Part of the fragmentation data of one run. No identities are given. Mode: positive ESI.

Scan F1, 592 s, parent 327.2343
> 50 %: 327.235. 10–50 %: 105.070; 109.101; 121.104; 127.059; 135.083; 151.063; 168.072; 173.027; 189.115; 189.164; 209.107; 241.071; 241.161; 271.165; 293.070; 307.177. ≤ 10 %: 116.969; 145.087; 186.136; 187.113; 259.173.

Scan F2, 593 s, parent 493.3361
> 50 %: 493.336. 10–50 %: 69.078; 121.082; 137.067; 145.065; 147.088; 147.122; 165.092; 183.124; 198.005; 266.216; 271.207; 274.211; 297.256; 319.199; 337.207; 349.203; 359.295; 419.211; 471.343; 490.333; 491.297.

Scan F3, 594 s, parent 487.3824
> 50 %: 487.383. 10–50 %: 189.163; 485.302; 485.373. ≤ 10 %: 95.083; 97.080; 126.095; 133.094; 135.099; 161.144; 204.189; 206.077; 211.107; 211.141; 268.230; 320.197; 333.070; 337.296; 375.687; 430.337; 469.420; 484.361.

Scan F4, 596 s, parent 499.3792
> 50 %: 499.385. 10–50 %: 197.192; 337.206; 469.368; 470.371; 497.372. ≤ 10 %: 94.004; 163.153; 167.112; 191.140; 197.125; 199.134; 204.110; 240.152; 248.175; 312.060; 343.274; 415.236; 420.457; 423.209; 437.280; 483.399.

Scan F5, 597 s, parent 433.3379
> 50 %: 271.209. 10–50 %: 125.098; 147.119; 173.135; 253.197; 254.200; 272.211; 273.225; 289.221. ≤ 10 %: 105.074; 121.103; 133.104; 143.088; 159.117; 161.134; 177.125; 199.153; 225.173; 255.219; 257.050; 290.227; 433.337.

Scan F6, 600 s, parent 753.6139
> 50 %: 359.300. 10–50 %: 135.118; 149.134; 163.150; 195.140; 323.277; 341.288; 360.302. ≤ 10 %: 109.103; 151.113; 177.166; 181.124; 189.167; 203.181; 209.157; 217.197; 223.172; 235.172; 245.229; 249.187; 263.204; 342.291.

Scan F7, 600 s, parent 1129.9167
> 50 %: 359.301. 10–50 %: 341.289; 360.303. ≤ 10 %: 135.119; 149.134; 163.150; 169.124; 177.166; 191.182; 195.140; 205.197; 209.156; 223.173; 237.187; 245.229; 249.188; 263.204; 277.219; 323.278; 342.291; 361.306; 735.603.

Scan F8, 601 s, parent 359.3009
> 50 %: 107.087; 109.103; 121.103; 135.119; 149.134. 10–50 %: 95.087; 119.087; 123.118; 133.103; 147.118; 159.118; 161.135; 163.149; 177.130; 177.166; 181.125; 189.166; 195.141; 217.197; 249.187; 263.204; 359.299.

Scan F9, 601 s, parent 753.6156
> 50 %: 359.301. 10–50 %: 149.134; 163.150; 177.166; 195.140; 323.277; 341.289; 360.303. ≤ 10 %: 135.119; 181.125; 191.181; 203.182; 205.161; 209.156; 223.172; 235.172; 245.230; 249.188; 263.204; 277.220; 342.292; 361.306.

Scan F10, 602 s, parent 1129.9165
> 50 %: 359.302. 10–50 %: 341.289; 360.304. ≤ 10 %: 135.119; 149.134; 163.150; 169.125; 177.166; 181.124; 191.182; 195.140; 209.156; 223.172; 231.214; 237.188; 245.230; 249.188; 263.203; 277.220; 323.278; 342.293; 361.306.

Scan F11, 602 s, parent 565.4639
> 50 %: 359.300. 10–50 %: 109.103; 121.102; 135.118; 149.135; 163.150; 181.125; 195.140; 231.213; 245.229; 249.189; 323.277; 341.287; 360.303. ≤ 10 %: 107.088; 151.111; 175.150; 177.164; 209.157; 223.170; 263.202; 277.219.

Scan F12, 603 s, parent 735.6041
> 50 %: 359.298. 10–50 %: 95.091; 107.090; 133.099; 135.120; 149.134; 163.150; 175.149; 177.167; 189.170; 195.142; 209.155; 235.178; 249.192; 291.235; 301.150; 323.285; 337.184; 341.285; 342.289; 353.204; 360.304.

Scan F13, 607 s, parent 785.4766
> 50 %: 785.480. ≤ 10 %: 166.929; 176.118; 200.156; 249.189; 251.209; 351.311; 353.267; 355.270; 359.303; 370.317; 375.239; 419.274; 439.252; 455.196; 465.313; 501.318; 505.348; 564.845; 637.479; 722.188; 779.094.

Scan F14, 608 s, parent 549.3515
> 50 %: 257.168. 10–50 %: 180.104; 258.171. ≤ 10 %: 113.065; 133.084; 167.095; 181.103; 229.172; 230.173; 241.145; 255.146; 257.235; 259.172; 297.163; 300.179; 305.191; 319.219; 325.194; 343.268; 422.250; 423.258; 547.360.

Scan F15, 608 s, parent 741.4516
> 50 %: 741.450. ≤ 10 %: 104.049; 132.997; 151.119; 246.293; 257.221; 279.231; 319.230; 350.166; 353.175; 359.305; 360.301; 375.262; 395.293; 399.219; 442.274; 442.313; 447.316; 449.263; 471.364; 564.363; 632.196.

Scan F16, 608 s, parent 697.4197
> 50 %: 697.425. ≤ 10 %: 105.074; 126.069; 140.069; 149.079; 163.109; 169.098; 180.102; 199.021; 212.092; 273.225; 319.229; 327.226; 343.158; 350.283; 353.232; 399.275; 405.315; 486.664; 639.402; 639.422; 681.065.

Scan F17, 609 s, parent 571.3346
> 50 %: 202.085; 315.172; 327.170. 10–50 %: 121.106; 148.077; 149.138; 180.108; 203.090; 204.112; 207.130; 213.163; 249.247; 268.116; 277.217; 279.238; 316.180; 328.175; 356.264; 400.232; 433.267; 455.345; 470.247.

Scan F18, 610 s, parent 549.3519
> 50 %: 257.168. 10–50 %: 180.103; 258.173. ≤ 10 %: 80.985; 133.087; 180.128; 181.109; 195.139; 229.171; 240.111; 247.208; 255.155; 297.169; 304.216; 307.198; 319.225; 353.208; 423.251; 451.272; 473.350; 511.346; 547.351.

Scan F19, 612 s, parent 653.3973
> 50 %: 653.396. ≤ 10 %: 78.975; 102.994; 319.228; 321.226; 327.234; 333.243; 351.167; 351.253; 353.164; 355.168; 356.162; 357.241; 527.474; 529.260; 556.294; 567.280; 595.388; 596.399; 633.461; 651.388; 651.424.

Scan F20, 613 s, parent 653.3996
> 50 %: 653.395. 10–50 %: 351.255. ≤ 10 %: 301.221; 305.257; 319.225; 327.236; 345.250; 350.159; 351.168; 352.256; 353.240; 353.266; 354.159; 354.276; 356.161; 357.236; 359.251; 361.223; 369.175; 370.186; 595.394; 651.408.

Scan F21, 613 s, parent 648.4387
> 50 %: 319.228; 351.257. 10–50 %: 320.233; 352.260; 353.271. ≤ 10 %: 103.040; 131.070; 184.019; 247.207; 291.232; 308.143; 321.234; 347.278; 349.271; 350.159; 351.164; 352.159; 352.181; 352.315; 353.170; 354.272; 369.179.

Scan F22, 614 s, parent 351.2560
> 50 %: 351.256. 10–50 %: 113.088; 123.082; 135.114; 140.990; 145.106; 149.013; 154.155; 172.006; 179.146; 184.077; 185.044; 189.016; 197.081; 201.102; 222.209; 239.115; 267.098; 277.178; 281.980; 289.064; 348.418.

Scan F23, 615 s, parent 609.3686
> 50 %: 609.369. ≤ 10 %: 119.086; 121.112; 139.083; 139.108; 190.124; 279.232; 297.241; 298.242; 313.171; 313.224; 316.269; 321.120; 321.254; 331.235; 332.218; 335.024; 339.274; 408.064; 551.362; 552.259; 607.398.

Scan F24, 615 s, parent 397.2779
> 50 %: 397.277. 10–50 %: 173.141; 175.152; 189.171; 199.055; 319.226; 395.279. ≤ 10 %: 107.084; 124.043; 149.978; 167.003; 179.015; 187.006; 201.163; 215.183; 285.194; 295.189; 303.159; 339.223; 340.233; 352.134; 359.310.

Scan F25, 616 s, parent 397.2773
> 50 %: 397.278. 10–50 %: 111.105; 153.095; 171.006; 172.922; 172.989; 175.155; 195.140; 203.176; 213.046; 218.137; 225.134; 231.177; 248.178; 271.121; 283.080; 371.204; 380.282. ≤ 10 %: 141.090; 147.059; 277.205; 298.100.

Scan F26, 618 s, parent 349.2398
> 50 %: 349.239. 10–50 %: 111.083; 206.105; 299.024. ≤ 10 %: 108.088; 141.125; 145.096; 149.130; 159.115; 163.122; 176.115; 189.051; 196.149; 198.058; 211.092; 232.128; 235.145; 262.067; 262.235; 309.188; 333.106; 334.243.

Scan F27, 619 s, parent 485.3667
> 50 %: 485.370. ≤ 10 %: 119.084; 129.077; 131.065; 133.084; 135.087; 162.017; 187.040; 187.140; 215.149; 217.127; 217.192; 217.892; 234.203; 253.040; 272.164; 332.146; 371.323; 419.177; 462.973; 482.377; 483.321.

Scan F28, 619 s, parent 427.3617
> 50 %: 165.092. 10–50 %: 166.095; 205.124. ≤ 10 %: 95.086; 121.107; 131.088; 135.082; 135.120; 137.098; 149.099; 151.079; 159.118; 163.079; 179.108; 183.086; 190.098; 191.108; 206.131; 295.200; 358.230; 366.292; 427.360.

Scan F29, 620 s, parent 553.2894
> 50 %: 553.287. 10–50 %: 135.050; 135.119; 195.137; 229.200; 255.109; 266.189; 357.283; 481.274; 509.261; 510.268; 523.287; 551.374. ≤ 10 %: 165.172; 189.166; 263.185; 321.253; 358.293; 365.217; 434.189; 525.291; 536.271.

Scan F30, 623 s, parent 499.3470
> 50 %: 499.347. 10–50 %: 335.260; 481.334; 482.334. ≤ 10 %: 121.106; 123.113; 187.076; 195.106; 215.151; 221.159; 231.220; 237.182; 261.149; 269.172; 294.350; 317.252; 336.268; 337.276; 429.340; 480.328; 497.339; 497.370.

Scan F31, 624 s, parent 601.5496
> 50 %: 247.246; 265.257; 283.268. 10–50 %: 121.103; 125.098; 135.119; 139.113; 149.134; 153.129; 163.150; 167.145; 177.166; 181.161; 185.155; 191.181; 195.177; 213.187; 248.249; 266.259; 284.271. ≤ 10 %: 199.171; 209.192.

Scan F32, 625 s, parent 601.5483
> 50 %: 247.245; 265.256; 283.267. 10–50 %: 121.102; 125.098; 135.118; 139.113; 149.134; 153.129; 157.124; 163.150; 167.145; 171.140; 177.166; 181.160; 191.181; 195.176; 248.247; 266.259; 284.271. ≤ 10 %: 185.156; 209.192.

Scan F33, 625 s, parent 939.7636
> 50 %: 639.496. 10–50 %: 339.223; 357.236; 375.246; 640.499; 641.499. ≤ 10 %: 321.213; 340.227; 341.212; 343.221; 345.242; 358.240; 359.238; 361.236; 376.246; 636.455; 637.488; 638.486; 639.383; 642.505; 643.477.

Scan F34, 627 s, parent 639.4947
> 50 %: 339.223; 357.234. 10–50 %: 321.212; 323.259; 337.276; 340.227; 341.217; 358.240; 375.246; 639.487. ≤ 10 %: 103.037; 133.085; 277.204; 305.878; 322.214; 324.267; 327.221; 335.125; 338.283; 343.228; 357.309; 376.253.

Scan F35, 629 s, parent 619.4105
> 50 %: 323.259; 619.410. 10–50 %: 319.228; 321.242; 540.016. ≤ 10 %: 126.023; 180.097; 277.214; 291.943; 301.160; 320.223; 327.234; 339.221; 341.254; 413.970; 457.993; 477.996; 478.985; 558.020; 561.406; 617.386; 617.468.

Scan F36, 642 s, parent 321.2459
> 50 %: 321.244. 10–50 %: 105.073; 135.121; 147.125; 201.165. ≤ 10 %: 52.946; 65.883; 75.922; 137.113; 141.129; 143.084; 165.092; 179.141; 182.103; 197.077; 201.098; 231.171; 243.127; 243.211; 287.234; 288.247; 305.250.

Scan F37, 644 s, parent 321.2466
> 50 %: 321.245. 10–50 %: 119.090; 133.100; 161.136; 165.092; 173.128; 287.232. ≤ 10 %: 91.054; 129.077; 146.102; 147.121; 157.105; 159.119; 166.108; 189.164; 195.059; 201.166; 235.130; 269.231; 277.048; 288.238; 305.253.

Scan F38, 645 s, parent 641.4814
> 50 %: 343.226. 10–50 %: 321.245; 344.229. ≤ 10 %: 137.127; 179.140; 202.087; 236.168; 299.255; 305.291; 322.238; 327.236; 328.235; 337.209; 341.211; 342.211; 345.215; 349.278; 350.286; 355.222; 359.214; 621.472; 639.404.

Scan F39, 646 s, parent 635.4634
> 50 %: 321.245; 355.221; 373.229. 10–50 %: 337.209; 338.213; 356.222; 374.234; 635.466. ≤ 10 %: 164.105; 327.236; 327.916; 328.234; 333.237; 334.251; 335.226; 335.262; 337.255; 343.221; 355.275; 359.215; 633.324; 633.433.

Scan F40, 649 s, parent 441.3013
> 50 %: 441.301. 10–50 %: 107.089; 117.068; 131.062; 140.070; 143.813; 151.077; 165.091; 167.095; 177.165; 187.023; 229.124; 255.063; 290.049; 294.676; 295.233; 318.216; 327.237; 337.207; 355.221; 356.230; 384.309.

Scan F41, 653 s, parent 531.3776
> 50 %: 111.120; 115.955; 142.085; 177.174; 189.051; 198.135; 199.133; 205.024; 261.159; 263.159; 334.218; 349.200; 358.765; 359.278; 395.207; 476.251; 515.253; 529.363. 10–50 %: 167.065; 171.120; 203.105; 361.247.

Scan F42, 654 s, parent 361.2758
> 50 %: 361.272. 10–50 %: 98.979; 198.125. ≤ 10 %: 135.109; 149.140; 165.095; 167.103; 168.117; 175.993; 177.121; 184.031; 200.138; 226.080; 234.140; 236.170; 313.257; 322.285; 335.223; 339.224; 341.715; 358.778; 359.286.

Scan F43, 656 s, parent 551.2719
> 50 %: 551.273. 10–50 %: 495.283; 523.277; 524.280. ≤ 10 %: 421.225; 423.264; 435.220; 449.239; 450.244; 451.253; 463.213; 477.236; 479.286; 480.241; 496.285; 497.298; 507.244; 508.254; 522.264; 525.285; 536.247; 537.247.

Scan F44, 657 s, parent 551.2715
> 50 %: 551.273. 10–50 %: 495.281; 523.276; 524.281. ≤ 10 %: 408.235; 422.257; 423.258; 435.223; 436.228; 449.239; 450.243; 451.253; 452.257; 477.237; 478.241; 496.285; 507.247; 508.251; 522.265; 525.283; 536.251; 537.251.

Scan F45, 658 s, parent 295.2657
> 50 %: 113.059. 10–50 %: 95.051; 95.087; 109.104; 117.961; 131.096; 135.080; 147.120; 149.025; 149.098; 149.134; 156.033; 159.121; 188.153; 191.139; 200.127; 236.952. ≤ 10 %: 97.994; 105.069; 119.959; 231.068; 259.248.

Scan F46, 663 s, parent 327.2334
> 50 %: 327.231. 10–50 %: 97.105; 135.115; 152.027; 154.992; 166.095; 170.998; 183.121; 216.093; 222.866; 222.973; 233.091; 263.061; 265.900; 277.068; 289.205; 308.208; 325.216. ≤ 10 %: 196.001; 196.878; 197.138; 267.191.

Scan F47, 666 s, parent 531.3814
> 50 %: 531.388. 10–50 %: 161.132; 164.120; 173.021; 174.108; 177.175; 210.090; 217.176; 237.212; 239.133; 251.101; 260.258; 310.238; 335.263; 365.172; 365.226; 373.093; 415.177; 451.200; 529.267; 529.308; 529.360.

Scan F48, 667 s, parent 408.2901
> 50 %: 151.077; 152.082. 10–50 %: 97.976; 109.112; 119.086; 122.054; 123.084; 128.984; 153.077; 165.092; 175.108; 177.089; 177.113; 181.055; 183.102; 189.004; 192.105; 241.113; 288.989; 291.104; 315.188; 340.212.

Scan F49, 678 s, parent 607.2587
> 50 %: 607.261. 10–50 %: 327.231; 519.245; 547.246; 548.245; 579.265. ≤ 10 %: 165.089; 307.224; 331.228; 332.225; 335.259; 353.231; 359.149; 446.205; 462.214; 513.413; 520.255; 550.243; 580.268; 605.428; 605.447; 605.525.

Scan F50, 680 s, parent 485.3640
> 50 %: 485.364. 10–50 %: 80.009; 109.119; 111.044; 111.119; 147.077; 147.123; 153.092; 165.084; 172.958; 173.135; 191.062; 204.114; 211.157; 237.184; 300.268; 303.251; 317.298; 357.100; 367.927; 483.326. ≤ 10 %: 161.132.

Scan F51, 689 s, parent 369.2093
> 50 %: 369.208. 10–50 %: 116.970; 162.980; 183.177; 189.010; 197.051; 207.055; 216.989; 234.995; 327.226; 334.262. ≤ 10 %: 98.972; 134.055; 145.009; 153.025; 161.093; 164.105; 210.909; 273.051; 303.194; 328.268; 334.084.

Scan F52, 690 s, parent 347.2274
> 50 %: 105.001; 133.033; 143.017. 10–50 %: 89.005; 115.022; 117.019; 119.015; 135.029; 161.028; 216.993; 234.992. ≤ 10 %: 95.086; 106.004; 144.967; 159.112; 179.126; 180.002; 198.115; 261.226; 298.111; 307.182; 327.188.

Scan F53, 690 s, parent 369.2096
> 50 %: 369.210. 10–50 %: 162.980; 165.005; 327.232. ≤ 10 %: 91.000; 107.079; 114.968; 124.085; 126.955; 135.977; 144.966; 146.016; 146.961; 161.066; 173.138; 185.037; 191.004; 217.979; 234.993; 235.985; 259.136; 359.224.

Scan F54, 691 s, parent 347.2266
> 50 %: 105.000; 133.032; 143.016. 10–50 %: 115.022; 144.025; 144.963; 161.025. ≤ 10 %: 89.006; 145.014; 148.009; 179.145; 185.135; 187.114; 202.170; 206.906; 212.157; 216.991; 219.075; 234.994; 272.178; 321.917; 345.261.

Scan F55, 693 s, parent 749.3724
> 50 %: 369.210; 401.271. 10–50 %: 219.004; 223.100; 233.025; 247.024; 252.973; 259.034; 329.120; 331.133; 370.211; 371.195; 391.192; 399.984; 400.147; 402.275; 403.156; 403.271; 677.342; 713.490. ≤ 10 %: 195.053; 425.276.

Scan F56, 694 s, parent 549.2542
> 50 %: 549.253. 10–50 %: 493.267; 521.258; 522.262. ≤ 10 %: 300.175; 311.189; 421.243; 433.201; 434.211; 447.223; 449.229; 449.268; 450.239; 450.275; 461.199; 475.223; 494.262; 503.240; 506.251; 514.294; 523.267; 531.242.

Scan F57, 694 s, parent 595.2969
> 50 %: 595.296. 10–50 %: 467.280; 535.272; 536.269; 577.256; 593.436. ≤ 10 %: 157.105; 180.099; 247.257; 327.257; 345.183; 403.809; 429.197; 448.236; 462.250; 463.275; 471.285; 491.223; 494.268; 507.257; 537.273; 566.245.

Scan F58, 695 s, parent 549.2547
> 50 %: 549.253. 10–50 %: 521.258; 522.261. ≤ 10 %: 405.184; 419.215; 420.227; 421.241; 421.298; 422.250; 423.245; 433.203; 434.241; 447.215; 449.242; 461.201; 463.217; 478.239; 493.266; 494.265; 514.306; 523.277; 531.245.

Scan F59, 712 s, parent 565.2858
> 50 %: 565.284. ≤ 10 %: 116.068; 150.128; 159.114; 176.024; 207.032; 241.968; 248.047; 258.103; 283.151; 287.031; 327.231; 333.233; 348.415; 349.217; 359.069; 443.261; 460.210; 463.196; 507.248; 536.236; 544.333.

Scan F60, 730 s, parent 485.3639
> 50 %: 485.361. ≤ 10 %: 95.084; 124.082; 135.120; 144.069; 147.113; 149.104; 158.963; 175.079; 181.946; 185.132; 189.175; 191.069; 214.978; 262.068; 282.088; 293.237; 295.262; 304.036; 337.851; 430.337; 447.246.

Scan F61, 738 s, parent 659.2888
> 50 %: 659.289. 10–50 %: 335.254. ≤ 10 %: 90.058; 189.019; 190.992; 198.022; 255.119; 336.260; 341.213; 341.239; 343.309; 345.220; 347.180; 347.259; 370.201; 375.186; 376.755; 391.170; 413.354; 581.240; 626.181; 657.359.

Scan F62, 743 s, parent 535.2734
> 50 %: 535.273. 10–50 %: 463.288; 507.272. ≤ 10 %: 139.112; 141.114; 145.092; 148.004; 155.070; 208.906; 235.197; 275.952; 280.018; 309.194; 335.252; 351.784; 410.316; 461.289; 476.259; 477.261; 488.230; 509.387; 533.399.

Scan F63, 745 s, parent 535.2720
> 50 %: 535.273. ≤ 10 %: 153.024; 240.911; 244.951; 247.181; 254.924; 272.933; 309.197; 311.222; 313.181; 328.021; 377.062; 395.095; 447.200; 463.246; 463.283; 463.345; 476.261; 506.224; 507.270; 520.270; 533.390.

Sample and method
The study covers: Homo sapiens, Rattus norvegicus
Mass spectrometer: maXis
Preparation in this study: Stool extracts, C18 reversed-phase UHPLC, Bruker maXis Impact QTOF, positive polarity LC-MS/MS.
Material: stool
Method: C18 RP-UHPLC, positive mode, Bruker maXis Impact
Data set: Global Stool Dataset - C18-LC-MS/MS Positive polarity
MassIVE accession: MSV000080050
